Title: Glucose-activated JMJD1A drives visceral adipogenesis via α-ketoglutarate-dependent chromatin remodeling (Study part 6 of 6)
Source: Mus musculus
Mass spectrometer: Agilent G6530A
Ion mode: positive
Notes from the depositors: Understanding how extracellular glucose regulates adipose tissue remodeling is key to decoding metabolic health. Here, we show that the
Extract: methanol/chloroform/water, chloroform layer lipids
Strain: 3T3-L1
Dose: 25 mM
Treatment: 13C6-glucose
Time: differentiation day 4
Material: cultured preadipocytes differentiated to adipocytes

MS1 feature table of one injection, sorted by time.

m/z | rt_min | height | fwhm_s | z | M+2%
313.272 | 8.59 | 1.1e3 | 8 | - | -
709.531 | 8.59 | 9.9e2 | 5 | 1 | 71
774.532 | 8.59 | 7.5e2 | 19 | 1 | -
822.534 | 8.59 | 7.0e2 | 12 | 1 | -
798.555 | 8.59 | 7.0e2 | 10 | 1 | -
664.485 | 8.59 | 6.6e2 | 5 | 1 | 33
566.506 | 8.59 | 6.3e2 | 6 | - | -
588.502 | 8.59 | 3.3e2 | 3 | - | -
114.091 | 8.59 | 2.9e2 | 38 | - | -
809.513 | 8.59 | 2.8e2 | 17 | - | -
283.301 | 8.60 | 8.9e2 | 5 | - | -
888.559 | 8.60 | 5.4e2 | 7 | 1 | -
713.537 | 8.60 | 4.7e2 | 6 | - | -
567.509 | 8.60 | 3.9e2 | 5 | - | -
441.359 | 8.60 | 3.8e2 | 8 | - | -
718.533 | 8.60 | 3.4e2 | 6 | - | -
101.067 | 8.60 | 3.2e2 | 5 | - | -
437.350 | 8.60 | 3.2e2 | 5 | - | -
811.528 | 8.61 | 4.7e2 | 16 | - | -
784.514 | 8.61 | 4.4e2 | 10 | - | -
314.275 | 8.61 | 4.1e2 | 8 | - | -
401.289 | 8.61 | 3.4e2 | 33 | - | -
1181.739 | 8.61 | 3.2e2 | 7 | 1 | -
183.090 | 8.62 | 3.0e2 | 7 | - | -
715.544 | 8.62 | 2.9e2 | 5 | - | -
283.296 | 8.63 | 7.5e2 | 4 | - | -
848.546 | 8.63 | 4.0e2 | 9 | - | -
122.096 | 8.63 | 3.1e2 | 10 | - | -
825.571 | 8.63 | 3.0e2 | 7 | - | -
834.526 | 8.64 | 1.0e3 | 9 | - | -
437.356 | 8.64 | 6.2e2 | 6 | - | -
414.303 | 8.64 | 6.2e2 | 37 | 1 | -
565.507 | 8.64 | 3.6e2 | 11 | - | -
127.084 | 8.64 | 3.5e2 | 5 | - | -
728.588 | 8.64 | 2.9e2 | 5 | - | -
826.580 | 8.64 | 2.9e2 | 4 | - | -
763.542 | 8.64 | 2.9e2 | 5 | - | -
592.526 | 8.65 | 9.1e2 | 7 | 1 | -
726.504 | 8.65 | 8.1e2 | 14 | - | -
354.370 | 8.65 | 5.3e2 | 4 | - | -
